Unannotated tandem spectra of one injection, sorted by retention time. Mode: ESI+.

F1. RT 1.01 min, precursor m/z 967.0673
922.007[100];
923.014[37];
467.512[12];
924.010[10];
291.065[9];
723.265[8];
646.794[8];
922.159[8];
777.097[8];
871.681[8];
923.113[8];
677.663[7];
762.701[7];
726.846[7];
652.834[6];
660.679[6];
726.572[6];
922.340[6];
792.555[6];
925.071[6];
492.769[6];
552.582[6];
739.927[6];
758.573[6];
845.754[6];
745.892[5];
760.622[5];
515.886[5]

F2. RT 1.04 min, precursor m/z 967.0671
922.009[100];
923.008[31];
234.076[12];
267.134[12];
924.004[11];
927.515[11];
882.147[10];
883.866[9];
166.048[9];
123.942[9];
598.725[9];
676.639[9];
840.456[8];
610.804[8];
921.380[8];
925.796[8];
744.985[8];
875.676[8];
910.030[7];
946.371[7];
702.287[7];
745.582[7];
430.850[6];
459.714[6];
677.705[6];
941.888[6];
291.106[6];
714.598[6]

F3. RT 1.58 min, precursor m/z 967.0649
922.005[100];
923.003[32];
608.056[15];
649.679[11];
267.114[11];
538.648[10];
924.019[10];
624.806[9];
662.837[8];
592.568[8];
933.821[8];
926.903[7];
679.061[7];
746.831[7];
932.959[7];
895.998[6];
928.368[6];
693.648[6];
842.572[6];
929.289[6];
641.965[5];
863.875[5];
839.672[5];
924.889[5];
889.761[5]

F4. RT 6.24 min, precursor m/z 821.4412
437.194[100];
407.237[31];
438.196[27];
184.071[17];
408.265[16];
322.123[15];
418.228[14];
612.215[14];
381.148[13];
487.067[13];
335.219[12];
494.310[12];
765.069[12];
295.221[12];
369.874[12];
411.406[12];
439.193[12];
145.104[12];
310.219[12];
437.286[12];
740.349[12];
142.950[12];
593.464[12];
463.254[11];
438.260[11];
609.121[11];
490.112[11];
555.268[11]

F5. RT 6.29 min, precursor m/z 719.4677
407.239[100];
408.242[36];
184.073[16];
339.160[13];
374.191[13];
190.933[13];
202.061[12];
465.211[12];
335.213[12];
86.101[12];
377.069[11];
119.080[11];
107.058[11];
325.148[11];
357.200[10];
421.993[10];
121.117[10];
308.021[10];
406.386[10];
597.014[10];
156.045[10];
409.284[10];
133.085[10];
444.884[10];
717.336[10];
173.128[10];
297.184[10];
425.180[10]

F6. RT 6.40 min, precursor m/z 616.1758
616.177[100];
557.165[39];
516.295[24];
614.184[21];
580.275[15];
440.205[15];
558.179[15];
130.075[14];
297.184[14];
522.000[14];
571.355[14];
333.209[13];
577.281[13];
219.134[13];
267.140[13];
362.191[13];
233.869[13];
378.274[13];
429.074[13];
463.875[13];
338.281[12];
492.310[12];
228.129[12];
223.886[12];
243.189[12];
458.292[12];
543.128[12];
559.164[12]

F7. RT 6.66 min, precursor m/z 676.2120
616.177[100];
617.174[54];
184.074[25];
615.174[14];
594.169[13];
618.182[11];
499.339[11];
656.167[10];
657.167[10];
425.221[10];
674.145[10];
213.036[8];
617.260[8];
310.174[7];
472.183[7];
125.062[7];
370.306[7];
513.240[7];
266.073[7];
594.135[7];
337.234[7];
409.143[7];
376.853[6];
351.912[6];
461.314[6];
614.924[6];
138.880[6];
557.161[6]

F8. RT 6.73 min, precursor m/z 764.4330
184.073[100];
762.409[13];
391.253[12];
413.231[12];
496.335[10];
764.438[9];
392.245[9];
570.885[9];
589.370[9];
104.106[9];
320.181[9];
406.049[8];
443.293[8];
478.958[8];
231.159[8];
616.166[8];
55.911[8];
324.108[8];
469.117[8];
340.260[8];
333.205[7];
579.179[7];
395.305[7];
559.345[7];
746.437[7];
519.319[7];
268.139[7];
738.225[7]

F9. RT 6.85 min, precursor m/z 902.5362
184.074[100];
518.322[43];
902.545[25];
884.514[23];
886.545[20];
544.337[19];
519.318[18];
900.523[17];
496.329[14];
54.910[13];
185.078[13];
632.270[13];
166.130[12];
323.140[12];
242.152[11];
616.169[11];
655.193[11];
125.005[11];
718.445[11];
849.545[11];
497.342[10];
738.446[10];
758.222[10];
884.469[10];
186.080[10];
590.379[10];
658.270[10];
179.108[10]

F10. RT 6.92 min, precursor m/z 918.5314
184.073[100];
918.541[24];
185.074[19];
916.515[16];
551.330[12];
313.267[12];
678.434[11];
898.508[11];
885.505[10];
518.323[10];
480.312[10];
793.389[10];
659.372[10];
195.055[9];
478.329[9];
883.558[9];
505.250[9];
722.319[9];
591.142[9];
186.077[8];
339.295[8];
844.442[8];
646.309[8];
307.355[8];
457.211[8];
540.227[8];
618.171[8];
890.446[8]

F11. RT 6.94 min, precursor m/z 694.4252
184.073[100];
658.409[17];
185.075[11];
692.406[8];
660.427[7];
185.116[7];
251.127[7];
694.419[7];
305.146[6];
179.086[6];
395.702[6];
128.072[6];
95.085[6];
309.152[6];
262.089[5];
271.151[5];
98.987[5];
676.381[5];
190.093[5];
131.050[5];
267.104[5];
357.181[5];
646.329[5];
187.112[5];
263.911[5];
297.126[5];
379.191[5];
429.058[5]

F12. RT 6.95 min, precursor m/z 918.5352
184.073[100];
918.541[32];
916.520[20];
185.074[18];
339.289[14];
544.335[14];
883.526[13];
462.288[13];
265.120[13];
50.932[12];
617.173[12];
673.417[12];
482.350[11];
104.108[11];
479.376[11];
900.518[10];
438.290[10];
674.369[10];
216.061[10];
882.602[10];
502.266[10];
567.219[10];
702.424[9];
672.360[9];
167.977[9];
885.492[9];
307.066[9];
383.126[9]

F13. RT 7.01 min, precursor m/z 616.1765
319.223[100];
616.176[100];
322.271[34];
557.164[30];
184.073[26];
559.264[15];
435.267[15];
301.215[14];
320.227[13];
558.164[10];
614.185[8];
203.124[8];
353.188[8];
323.273[8];
140.068[7];
146.986[7];
559.166[7];
441.236[6];
164.931[6];
555.161[5];
379.241[5];
544.149[5];
321.230[5];
331.672[5];
165.000[5];
231.129[4];
560.228[4];
319.140[4]

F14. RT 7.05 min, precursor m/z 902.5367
184.074[100];
884.521[22];
900.520[20];
902.547[19];
866.552[13];
882.500[10];
104.108[10];
885.554[9];
185.079[8];
478.323[8];
310.009[8];
62.059[7];
900.670[7];
604.396[7];
503.336[6];
183.896[6];
865.515[6];
124.999[6];
167.103[6];
768.464[6];
283.130[6];
144.003[6];
187.085[6];
339.289[6];
728.305[6];
188.076[6];
632.340[6];
86.099[6]

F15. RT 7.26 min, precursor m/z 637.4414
317.207[100];
184.074[54];
318.212[36];
343.224[19];
185.078[10];
339.195[9];
319.214[9];
341.205[8];
344.225[6];
497.341[6];
277.223[5];
345.230[5];
215.066[5];
345.106[5];
321.090[4];
325.288[4];
344.187[4];
183.872[4];
216.088[4];
540.419[4];
635.278[4];
317.726[4];
339.157[4];
131.084[4];
345.154[4];
345.202[4];
223.155[3];
350.269[3]

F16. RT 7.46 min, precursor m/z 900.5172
184.074[100];
900.521[26];
104.107[23];
547.344[22];
546.354[19];
884.513[18];
185.073[17];
341.299[15];
898.501[15];
864.503[13];
487.283[12];
153.018[12];
183.190[12];
774.432[12];
147.084[12];
883.522[12];
645.344[12];
131.089[11];
897.934[11];
882.526[11];
483.332[11];
130.916[11];
880.477[11];
86.098[10];
185.103[10];
840.502[10];
688.428[10];
656.439[10]

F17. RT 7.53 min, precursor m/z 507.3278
507.328[100];
140.070[11];
189.113[10];
142.067[9];
338.147[9];
183.163[9];
108.086[8];
225.217[8];
502.248[8];
470.051[8];
191.034[8];
198.054[8];
422.270[8];
378.162[7];
395.156[7];
127.051[7];
319.190[7];
435.414[7];
118.089[7];
487.088[7];
142.943[7];
437.224[7];
165.084[6];
462.155[6];
492.283[6];
151.142[6];
373.023[6];
109.099[6]

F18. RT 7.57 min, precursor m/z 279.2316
149.024[100];
121.030[43];
150.028[18];
141.091[9];
97.068[8];
107.087[8];
121.069[7];
219.114[7];
77.040[7];
146.863[7];
194.157[7];
133.115[7];
130.078[7];
121.103[6];
220.110[6];
131.091[6];
122.046[6];
93.035[6];
167.044[5];
191.087[5];
207.070[5];
142.950[5];
236.097[5];
117.875[5];
79.052[5];
198.973[5];
186.927[4];
105.068[4]

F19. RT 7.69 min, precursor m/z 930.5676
184.074[100];
930.576[28];
630.373[18];
104.106[15];
524.370[13];
928.471[12];
910.535[12];
628.359[12];
928.543[12];
730.473[11];
892.514[11];
926.574[10];
914.559[10];
115.078[10];
626.266[10];
255.140[10];
918.517[10];
105.068[10];
349.157[10];
465.327[10];
403.162[9];
912.543[9];
146.976[9];
505.135[9];
560.216[9];
633.325[9];
93.072[9];
301.038[9]

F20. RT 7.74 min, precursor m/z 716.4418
184.073[100];
439.344[28];
440.346[19];
659.349[14];
86.098[12];
261.128[12];
700.424[11];
714.373[9];
173.123[9];
421.238[9];
532.379[9];
317.208[9];
441.338[9];
341.297[9];
414.845[9];
575.400[9];
211.135[9];
331.225[9];
472.114[8];
286.993[8];
321.243[8];
347.096[8];
321.214[8];
419.123[8];
395.315[8];
417.257[8];
155.053[8];
296.144[8]

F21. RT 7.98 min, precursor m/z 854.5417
184.073[100];
854.552[20];
185.074[15];
852.533[10];
670.438[8];
838.551[7];
415.282[7];
325.700[7];
95.048[7];
840.528[6];
265.117[6];
521.332[6];
324.163[6];
449.395[6];
509.334[6];
463.348[6];
178.106[6];
593.411[6];
199.110[5];
394.840[5];
473.393[5];
656.165[5];
802.447[5];
217.100[5];
236.033[5];
490.326[5];
590.466[5];
756.489[5]

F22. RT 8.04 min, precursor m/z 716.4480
184.073[100];
341.312[16];
474.134[15];
363.282[15];
716.455[13];
365.259[12];
373.196[11];
315.151[11];
265.162[10];
612.428[10];
349.274[10];
425.217[10];
352.151[10];
564.265[10];
346.097[9];
125.006[9];
714.467[9];
166.087[9];
187.080[9];
420.276[9];
306.854[8];
378.267[8];
622.350[8];
434.850[8];
440.339[8];
142.948[8];
146.985[8];
157.017[8]

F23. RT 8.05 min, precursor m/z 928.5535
184.074[100];
912.575[16];
130.105[14];
366.230[13];
928.547[12];
910.562[12];
926.521[12];
528.378[12];
924.527[11];
201.042[11];
626.329[11];
603.317[11];
923.894[11];
341.302[11];
205.079[10];
587.235[10];
911.545[10];
124.016[10];
895.552[9];
315.275[9];
570.330[9];
711.054[9];
925.496[9];
633.128[9];
833.450[9];
778.073[9];
121.065[8];
187.115[8]

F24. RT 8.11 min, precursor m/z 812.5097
184.074[100];
185.076[13];
341.309[13];
812.515[12];
393.321[10];
653.484[9];
186.113[9];
793.469[9];
810.524[8];
304.254[8];
344.213[8];
779.571[8];
81.035[8];
683.384[8];
86.097[8];
137.138[8];
342.324[8];
566.378[8];
149.131[8];
413.231[7];
794.496[7];
125.058[7];
337.187[7];
371.229[7];
407.284[7];
464.192[7];
324.131[7];
564.005[7]

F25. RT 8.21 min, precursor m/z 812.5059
184.073[100];
672.388[13];
185.072[11];
397.285[10];
135.116[10];
796.476[10];
812.514[10];
635.471[9];
712.624[9];
619.424[9];
124.998[9];
213.234[8];
798.488[8];
130.073[8];
359.209[8];
373.161[8];
138.071[8];
570.277[8];
673.407[8];
611.443[8];
656.502[8];
413.283[8];
127.004[8];
131.050[8];
539.156[8];
320.121[7];
444.922[7];
578.328[7]

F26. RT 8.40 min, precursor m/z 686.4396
184.073[100];
686.438[28];
86.102[18];
359.254[17];
286.158[17];
348.207[16];
183.985[13];
271.040[13];
329.121[13];
361.263[13];
294.804[13];
445.253[13];
369.241[12];
391.274[12];
441.324[12];
285.087[12];
337.175[12];
377.269[12];
548.406[12];
337.238[11];
354.272[11];
207.061[11];
336.118[11];
186.075[11];
367.241[11];
408.352[11];
180.115[11];
203.147[11]

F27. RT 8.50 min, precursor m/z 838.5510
184.074[100];
185.073[33];
822.556[14];
428.058[12];
245.109[11];
363.305[11];
824.534[11];
286.831[11];
107.087[10];
91.060[10];
327.191[10];
369.163[10];
447.299[10];
838.542[10];
450.150[9];
232.743[9];
543.462[9];
351.245[9];
828.559[9];
497.280[8];
417.298[8];
283.194[8];
401.233[8];
630.339[8];
145.090[8];
416.133[8];
523.223[8];
836.528[8]

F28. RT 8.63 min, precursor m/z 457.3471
457.348[100];
183.777[13];
135.118[13];
199.099[12];
376.691[12];
441.303[12];
150.135[12];
343.233[12];
137.133[11];
148.082[11];
165.051[11];
415.286[11];
307.108[10];
317.173[10];
421.295[10];
455.496[10];
263.159[10];
109.064[10];
184.075[10];
359.334[10];
226.215[10];
226.882[9];
181.077[9];
265.263[9];
455.246[9];
142.946[9];
320.306[9];
339.146[9]

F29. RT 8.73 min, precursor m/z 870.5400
184.075[100];
870.542[17];
691.452[12];
183.845[12];
868.503[10];
256.116[9];
565.815[9];
346.145[9];
738.739[9];
868.544[9];
383.321[9];
204.078[9];
458.837[9];
592.386[8];
295.224[8];
368.194[8];
246.911[8];
338.272[8];
616.182[8];
689.634[8];
839.560[8];
342.304[8];
396.335[8];
253.125[8];
675.539[8];
768.615[7];
811.443[7];
375.022[7]

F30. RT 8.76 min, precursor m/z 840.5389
184.074[100];
840.537[15];
838.576[13];
213.094[11];
639.465[10];
267.160[10];
530.674[10];
538.413[10];
679.487[10];
134.089[10];
229.250[10];
79.058[9];
111.054[9];
264.848[9];
314.114[9];
654.466[9];
787.483[9];
181.084[9];
562.340[9];
822.547[9];
837.591[9];
136.090[9];
179.108[9];
186.156[9];
207.076[9];
633.437[9];
721.321[9];
217.103[8]

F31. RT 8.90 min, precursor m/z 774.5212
184.075[100];
774.532[26];
152.173[15];
288.264[15];
132.099[15];
95.091[14];
360.129[14];
753.475[14];
141.088[14];
355.077[14];
204.092[13];
408.304[13];
385.181[13];
197.227[13];
634.509[13];
185.073[12];
417.294[12];
615.511[12];
136.155[12];
739.512[12];
754.474[12];
229.082[12];
351.282[12];
186.079[12];
395.319[11];
229.043[11];
367.172[11];
505.390[11]

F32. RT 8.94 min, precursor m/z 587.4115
587.414[100];
301.194[16];
163.154[15];
330.706[15];
331.133[14];
300.084[14];
577.994[13];
211.060[13];
442.331[13];
363.290[12];
80.949[12];
182.183[12];
184.889[12];
241.089[12];
111.087[12];
312.253[12];
334.040[12];
56.968[11];
377.714[11];
285.265[11];
283.272[11];
327.220[11];
507.152[11];
254.100[10];
259.134[10];
139.079[10];
287.829[10];
353.237[10]

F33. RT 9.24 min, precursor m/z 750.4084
709.381[100];
711.373[96];
710.381[54];
184.074[46];
712.380[24];
350.236[16];
333.006[15];
389.251[15];
748.403[15];
497.156[15];
511.350[15];
537.389[14];
300.790[14];
684.933[14];
746.859[14];
409.288[13];
415.174[13];
584.285[13];
634.238[13];
712.449[13];
380.206[13];
384.131[13];
255.204[13];
347.247[13];
441.253[13];
483.345[12];
604.708[12];
714.913[12]

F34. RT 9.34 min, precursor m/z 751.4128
709.379[100];
711.384[55];
710.378[24];
537.397[18];
293.148[16];
185.078[15];
643.906[15];
165.109[14];
150.013[13];
267.140[13];
307.871[13];
289.088[13];
413.295[13];
464.264[13];
691.639[13];
714.482[13];
425.192[13];
272.082[12];
359.187[12];
631.546[12];
666.815[12];
711.966[12];
325.191[12];
429.198[12];
610.495[12];
678.528[12];
239.106[11];
245.121[11]

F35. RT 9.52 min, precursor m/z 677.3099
537.398[100];
539.399[40];
184.071[22];
146.098[19];
538.400[16];
252.872[15];
294.934[15];
197.113[15];
142.953[15];
267.121[15];
675.474[14];
549.489[14];
98.105[14];
253.147[14];
363.154[13];
341.144[13];
433.368[13];
473.407[13];
165.105[13];
657.176[13];
296.969[12];
403.143[12];
333.209[12];
675.328[12];
372.310[12];
399.201[11];
365.229[11];
421.324[11]

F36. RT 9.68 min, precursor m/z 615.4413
615.441[100];
313.297[12];
577.328[12];
188.106[10];
188.960[10];
339.285[10];
58.035[9];
331.176[9];
102.072[9];
251.209[9];
302.102[8];
411.229[8];
571.503[8];
404.297[8];
283.257[7];
377.193[7];
387.215[7];
407.310[7];
232.995[7];
364.837[7];
185.052[7];
333.184[7];
240.954[7];
478.272[6];
335.237[6];
403.147[6];
233.106[6];
557.165[6]

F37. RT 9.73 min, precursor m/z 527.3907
527.392[100];
525.278[16];
143.012[14];
101.077[14];
242.285[14];
203.079[13];
207.105[13];
382.337[13];
367.313[12];
247.252[12];
137.059[11];
239.087[11];
439.210[11];
437.873[11];
169.123[10];
318.747[10];
349.195[10];
524.269[10];
524.839[10];
325.156[10];
465.302[10];
485.415[10];
201.076[10];
525.400[10];
442.331[9];
255.229[9];
148.116[9];
166.118[9]

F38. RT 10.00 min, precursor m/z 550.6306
550.628[100];
547.374[12];
278.985[10];
300.776[10];
378.371[10];
385.129[10];
217.062[10];
296.205[10];
113.059[10];
351.233[9];
385.180[9];
91.054[9];
364.762[9];
295.115[8];
216.018[8];
325.339[8];
397.293[8];
334.219[7];
503.367[7];
201.028[7];
257.247[7];
187.077[7];
289.254[7];
431.371[7];
245.078[7];
349.210[7];
543.286[7];
548.362[7]

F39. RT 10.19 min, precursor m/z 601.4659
601.465[100];
571.735[17];
364.940[16];
346.263[16];
503.383[16];
133.092[16];
111.116[15];
284.822[15];
207.107[15];
499.859[15];
282.829[14];
371.150[14];
518.391[14];
598.395[13];
267.166[13];
177.115[12];
240.189[12];
401.189[12];
468.097[12];
177.145[12];
302.150[12];
540.375[12];
304.854[12];
323.255[12];
201.118[11];
405.309[11];
582.456[11];
599.455[11]

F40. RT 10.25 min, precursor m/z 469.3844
469.383[100];
270.237[19];
98.109[12];
134.071[12];
211.094[12];
238.955[11];
361.171[11];
137.133[11];
421.249[11];
133.108[10];
146.910[10];
160.123[10];
177.128[10];
200.127[10];
179.101[10];
400.055[10];
172.122[10];
173.067[10];
184.020[9];
271.241[9];
360.310[9];
249.152[9];
81.071[9];
255.249[9];
177.075[9];
376.254[9];
195.072[8];
424.974[8]

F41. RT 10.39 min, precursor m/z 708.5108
607.390[100];
663.454[63];
551.327[55];
495.264[52];
664.454[40];
608.391[37];
552.329[26];
496.265[20];
439.201[17];
665.462[15];
708.518[9];
704.475[6];
495.385[5];
553.332[5];
609.396[5];
554.335[5];
191.114[4];
415.120[4];
366.978[4];
607.983[4];
663.933[4];
687.464[4];
688.483[4];
663.527[4];
666.491[4];
316.744[4];
664.585[4];
335.124[4]

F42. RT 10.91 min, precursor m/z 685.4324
685.431[100];
88.050[17];
171.106[15];
449.188[14];
343.156[13];
132.987[13];
484.482[13];
343.226[12];
117.096[12];
284.999[12];
423.231[12];
364.203[11];
272.259[11];
315.126[11];
379.202[11];
600.950[11];
609.359[11];
682.723[11];
683.643[11];
87.044[11];
267.147[11];
355.144[11];
459.168[11];
232.949[10];
381.278[10];
665.450[10];
317.158[10];
505.355[10]

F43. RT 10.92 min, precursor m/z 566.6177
282.314[100];
281.294[22];
510.552[20];
254.286[20];
309.322[18];
310.309[18];
386.268[17];
317.130[16];
324.367[16];
92.075[14];
403.198[14];
267.124[13];
327.339[13];
419.379[13];
80.951[12];
193.004[12];
423.198[12];
334.138[12];
281.747[11];
563.356[11];
109.104[11];
225.223[11];
341.177[11];
499.463[11];
253.099[10];
283.274[10];
373.073[10];
563.440[10]

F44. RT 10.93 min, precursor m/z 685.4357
685.436[100];
349.273[16];
317.226[10];
248.093[10];
543.670[10];
202.146[10];
245.062[10];
254.046[9];
666.441[9];
341.195[9];
490.460[9];
569.409[9];
514.998[9];
543.304[9];
611.399[9];
101.062[9];
291.116[9];
682.493[9];
443.142[9];
553.360[9];
133.101[8];
258.159[8];
223.095[8];
319.158[8];
357.142[8];
683.363[8];
123.123[8];
421.136[8]

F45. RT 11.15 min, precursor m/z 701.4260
701.426[100];
186.129[33];
409.268[19];
347.147[17];
333.143[16];
257.211[15];
265.904[15];
122.981[14];
55.940[14];
243.841[14];
167.128[14];
233.189[13];
613.484[13];
233.167[13];
548.501[13];
157.122[13];
87.042[13];
167.082[12];
439.963[12];
124.088[12];
206.893[12];
336.931[12];
372.251[12];
133.062[12];
418.264[12];
575.468[12];
686.504[12];
699.639[12]

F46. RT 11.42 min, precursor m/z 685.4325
685.435[100];
371.165[23];
683.556[22];
683.482[20];
400.235[18];
683.638[18];
264.961[18];
135.169[17];
230.009[16];
405.364[16];
372.251[16];
357.144[15];
310.895[15];
359.137[14];
184.892[14];
683.310[14];
683.383[14];
373.134[14];
435.272[14];
515.381[14];
169.093[13];
177.113[13];
321.107[13];
264.201[13];
638.419[13];
664.445[13];
149.099[12];
339.178[12]

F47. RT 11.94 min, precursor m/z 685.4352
685.436[100];
216.923[22];
217.109[15];
663.478[15];
641.437[12];
107.048[12];
107.967[12];
162.996[12];
309.282[12];
618.340[12];
87.062[12];
135.008[12];
251.118[12];
313.942[11];
315.186[11];
387.134[11];
232.998[11];
131.930[11];
263.063[11];
449.534[11];
123.896[10];
208.888[10];
241.043[10];
587.866[10];
357.152[10];
615.599[10];
641.951[10];
683.554[10]

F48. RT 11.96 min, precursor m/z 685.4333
685.435[100];
254.918[14];
311.186[13];
392.328[13];
87.044[13];
231.069[13];
227.877[12];
515.363[12];
653.521[12];
314.999[12];
427.339[12];
435.145[12];
125.070[12];
545.429[11];
96.921[11];
382.846[11];
470.168[11];
184.981[11];
300.873[11];
198.923[10];
219.096[10];
269.240[10];
203.136[10];
610.343[10];
219.123[10];
426.932[10];
683.332[10];
150.977[10]

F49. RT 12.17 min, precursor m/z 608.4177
608.410[100];
282.315[83];
198.863[36];
605.466[27];
520.583[26];
606.484[25];
166.099[24];
265.042[23];
315.193[22];
397.340[22];
515.878[22];
549.945[22];
80.949[20];
389.329[20];
394.879[20];
570.296[20];
135.002[20];
258.280[20];
301.949[20];
427.170[20];
455.186[20];
499.379[20];
285.197[19];
409.413[19];
538.583[19];
280.291[18];
301.000[18];
350.012[18]

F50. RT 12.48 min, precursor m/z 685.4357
685.433[100];
222.082[26];
359.030[23];
355.072[23];
197.082[21];
356.078[20];
297.278[19];
357.077[19];
70.932[18];
147.072[17];
359.086[17];
239.097[17];
447.342[16];
124.091[16];
295.105[16];
221.080[15];
518.533[15];
639.527[15];
125.121[15];
421.226[15];
239.017[15];
263.144[15];
420.994[15];
296.956[14];
342.030[14];
552.320[14];
163.037[14];
433.112[14]

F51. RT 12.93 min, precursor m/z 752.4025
711.380[100];
709.381[87];
710.381[53];
712.378[20];
709.482[20];
710.722[12];
158.043[11];
216.918[11];
228.917[10];
109.108[10];
429.899[10];
203.063[10];
227.950[10];
360.198[10];
711.483[10];
501.203[9];
485.902[9];
567.330[9];
385.114[9];
465.779[9];
306.910[9];
419.201[9];
188.096[9];
619.518[9];
345.103[8];
577.474[8];
613.344[8];
750.505[8]

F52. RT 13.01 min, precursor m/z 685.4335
685.437[100];
683.430[26];
221.128[15];
275.120[14];
194.002[14];
422.250[13];
123.041[13];
382.143[13];
553.354[13];
254.880[12];
367.218[12];
253.068[12];
344.265[12];
137.054[12];
161.111[11];
375.319[11];
293.213[11];
345.191[11];
357.156[11];
88.052[11];
162.996[11];
180.096[11];
354.797[11];
682.551[11];
398.285[10];
614.387[10];
130.101[10];
217.077[10]

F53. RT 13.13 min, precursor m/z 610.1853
355.069[100];
282.313[50];
299.061[49];
221.080[31];
356.072[30];
239.098[25];
285.010[21];
373.085[20];
415.033[19];
266.999[17];
149.042[15];
254.281[15];
286.010[15];
281.054[14];
241.084[14];
285.059[14];
283.317[13];
400.992[13];
300.066[13];
303.034[11];
344.972[10];
245.163[10];
158.921[9];
324.981[9];
516.742[9];
268.984[9];
148.058[8];
304.016[8]

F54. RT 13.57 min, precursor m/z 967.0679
922.009[100];
923.010[24];
739.624[13];
942.413[11];
823.434[10];
677.550[9];
222.899[8];
771.654[8];
921.804[8];
922.836[8];
815.592[8];
762.976[7];
799.870[7];
110.075[7];
534.293[7];
924.022[7];
189.105[7];
266.906[6];
810.791[6];
289.927[6];
632.312[6];
813.646[6];
856.024[6];
654.542[6];
236.934[6];
334.895[5];
921.566[5];
493.740[5]

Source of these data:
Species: Mus musculus
Acquired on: maXis
This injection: extract: ethanol-water (9:1); method: extraction ethanol-water (9:1); C18 positive ESI; health: healthy; genotype: germ free; sex: female
Data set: 3D Germ Free and Specific Pathogen Free Mice
